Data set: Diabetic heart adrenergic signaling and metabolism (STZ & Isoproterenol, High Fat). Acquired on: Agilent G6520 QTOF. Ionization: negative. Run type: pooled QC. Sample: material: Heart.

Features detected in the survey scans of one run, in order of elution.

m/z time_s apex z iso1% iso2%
445.147 139 1.1e3 - - -
467.157 139 1.0e3 - - -
687.473 139 9.6e2 - - -
745.896 139 8.5e2 - - -
841.936 140 4.0e3 - - -
1122.665 140 2.2e3 1 86 50
439.242 140 1.9e3 - - -
938.959 140 1.3e3 - - -
613.877 140 1.1e3 - - -
698.548 140 1.0e3 - - -
593.318 140 9.3e2 - - -
663.470 140 9.0e2 - - -
666.531 140 8.9e2 - - -
1161.952 140 8.5e2 - - -
321.062 141 2.6e3 1 26 53
635.184 141 2.6e3 1 49 49
395.077 141 1.5e3 - - -
355.095 142 4.4e3 - - -
264.146 142 2.0e3 - - -
369.224 142 2.0e3 - - -
887.534 142 2.0e3 - - -
660.239 142 1.9e3 - - -
278.109 142 1.8e3 - - -
357.094 142 1.8e3 - - -
327.098 142 1.1e3 - - -
314.083 143 4.1e3 - - -
514.285 143 3.8e3 - - -
331.251 143 3.1e3 - - -
129.015 143 1.7e3 - - -
697.468 143 1.1e3 - - -
588.306 143 1.1e3 - - -
146.074 143 8.8e2 - - -
1048.536 144 4.4e3 - - -
253.205 144 4.0e3 - - -
596.281 144 3.5e3 - - -
1024.534 144 3.0e3 - - -
1062.550 144 2.9e3 - - -
227.190 144 2.7e3 - - -
251.189 144 2.4e3 - - -
277.201 144 2.3e3 - - -
225.175 144 2.2e3 - - -
1016.560 144 2.1e3 - - -
539.223 144 1.9e3 - - -
271.088 144 1.8e3 - - -
487.191 144 1.3e3 - - -
850.564 144 1.2e3 - - -
472.194 144 1.2e3 - - -
708.329 144 1.2e3 - - -
305.235 144 9.4e2 - - -
744.515 144 9.0e2 - - -
542.305 145 4.3e3 - - -
550.293 145 4.0e3 - - -
1193.638 145 3.8e3 1 76 63
1000.536 145 3.7e3 1 53 -
500.337 145 3.6e3 - - -
574.294 145 3.6e3 - - -
460.238 145 3.6e3 - - -
1002.549 145 3.4e3 - - -
564.333 145 2.8e3 - - -
1100.615 145 2.5e3 - - -
551.290 145 2.5e3 - - -
511.196 145 2.5e3 - - -
489.212 145 2.5e3 - - -
1014.548 145 2.4e3 1 57 -
543.298 145 1.7e3 - - -
242.069 145 1.7e3 - - -
125.026 145 1.6e3 - - -
966.549 145 1.6e3 1 55 -
485.244 145 1.5e3 - - -
488.260 145 1.5e3 - - -
1028.591 145 1.3e3 - - -
678.324 145 1.3e3 - - -
994.578 145 1.2e3 - - -
613.310 145 1.1e3 - - -
413.271 145 8.8e2 - - -
990.549 146 4.5e3 1 60 -
1073.626 146 4.4e3 1 64 96
518.302 146 4.1e3 - - -
1018.577 146 3.8e3 1 47 29
498.321 146 3.5e3 - - -
269.201 146 3.4e3 - - -
576.307 146 3.1e3 - - -
952.535 146 3.1e3 1 51 -
980.562 146 2.8e3 1 65 -
954.548 146 2.5e3 1 46 -
810.500 146 2.1e3 1 43 36
614.295 146 2.0e3 - - -
419.242 146 2.0e3 - - -
609.365 146 2.0e3 - - -
271.215 146 1.7e3 - - -
970.579 146 1.7e3 1 68 -
751.524 146 1.5e3 - - -
472.307 146 1.4e3 - - -
642.318 146 1.2e3 - - -
836.508 146 1.1e3 - - -
490.278 146 1.1e3 - - -
968.561 146 1.1e3 - - -
913.546 146 9.8e2 - - -
1129.658 146 9.7e2 - - -
818.542 146 9.6e2 - - -
914.550 146 9.6e2 - - -
778.541 146 9.5e2 - - -
620.329 146 9.2e2 - - -
545.295 146 9.1e2 - - -
1105.699 147 4.8e3 1 56 -
1101.653 147 4.5e3 1 56 -
468.229 147 4.4e3 - - -
930.550 147 4.0e3 1 53 -
928.536 147 4.0e3 1 57 -
1051.611 147 3.8e3 1 49 -
958.578 147 3.6e3 1 50 -
241.070 147 3.5e3 - - -
224.058 147 3.4e3 - - -
570.322 147 3.4e3 1 37 -
791.514 147 3.1e3 - - -
1103.676 147 2.8e3 1 56 -
520.316 147 2.7e3 - - -
267.184 147 2.5e3 - - -
607.335 147 2.3e3 - - -
541.314 147 2.3e3 - - -
124.993 147 2.3e3 - - -
957.567 147 2.2e3 - - -
787.508 147 2.2e3 - - -
944.563 147 2.0e3 1 49 -
942.552 147 1.9e3 1 59 -
526.293 147 1.8e3 - - -
407.202 147 1.3e3 - - -
888.531 147 1.2e3 - - -
432.963 147 1.2e3 - - -
78.954 147 9.7e2 - - -
916.561 147 8.9e2 - - -
788.498 147 8.5e2 - - -
1081.656 148 4.3e3 1 60 50
1025.595 148 4.0e3 1 63 51
492.288 148 3.9e3 1 33 -
596.361 148 3.8e3 - - -
479.280 148 3.1e3 - - -
918.552 148 2.9e3 1 59 30
465.277 148 2.7e3 - - -
974.607 148 2.6e3 1 62 -
279.036 148 2.5e3 - - -
451.262 148 1.9e3 - - -
636.328 148 1.7e3 1 37 -
972.594 148 1.6e3 1 55 -
430.963 148 1.4e3 - - -
534.294 148 1.4e3 - - -
146.019 148 9.2e2 - - -
455.197 148 9.1e2 - - -
524.325 148 8.4e2 - - -
590.289 149 4.8e3 1 32 18
180.009 149 4.6e3 - - -
618.317 149 4.1e3 1 37 -
277.047 149 4.0e3 - - -
241.169 149 3.5e3 - - -
634.359 149 2.9e3 1 52 -
544.300 149 2.3e3 - - -
239.153 149 2.3e3 - - -
356.088 149 1.9e3 - - -
296.065 149 1.9e3 - - -
243.184 149 1.8e3 - - -
332.044 149 1.8e3 - - -
664.349 149 1.4e3 - - -
202.097 149 1.2e3 - - -
431.200 150 3.7e3 1 24 -
521.218 150 1.4e3 - - -
546.293 150 9.9e2 - - -
444.273 150 8.9e2 - - -
227.056 150 8.8e2 - - -
215.154 151 2.2e3 - - -
493.192 151 1.9e3 - - -
141.010 151 1.2e3 - - -
467.175 152 2.0e3 - - -
588.240 152 1.9e3 - - -
289.049 152 1.3e3 - - -
894.910 152 9.0e2 - - -
168.056 153 1.3e3 - - -
794.922 153 1.0e3 - - -
132.994 153 1.0e3 - - -
248.962 153 8.7e2 - - -
187.123 154 2.3e3 - - -
116.955 154 1.3e3 - - -
880.528 154 8.5e2 - - -
263.033 155 1.7e3 - - -
858.502 155 9.2e2 - - -
530.948 155 8.6e2 - - -
824.507 156 2.2e3 1 50 -
132.990 156 9.3e2 - - -
411.092 156 8.6e2 - - -
172.948 157 2.0e3 - - -
834.477 157 1.5e3 - - -
480.948 157 8.5e2 - - -
552.283 158 1.3e3 - - -
265.028 159 1.5e3 - - -
122.961 159 9.1e2 - - -
430.954 159 9.0e2 - - -
380.962 159 8.9e2 - - -
826.469 160 1.5e3 1 53 -
255.077 160 1.0e3 - - -
832.477 161 1.8e3 1 65 -
282.028 161 1.6e3 - - -
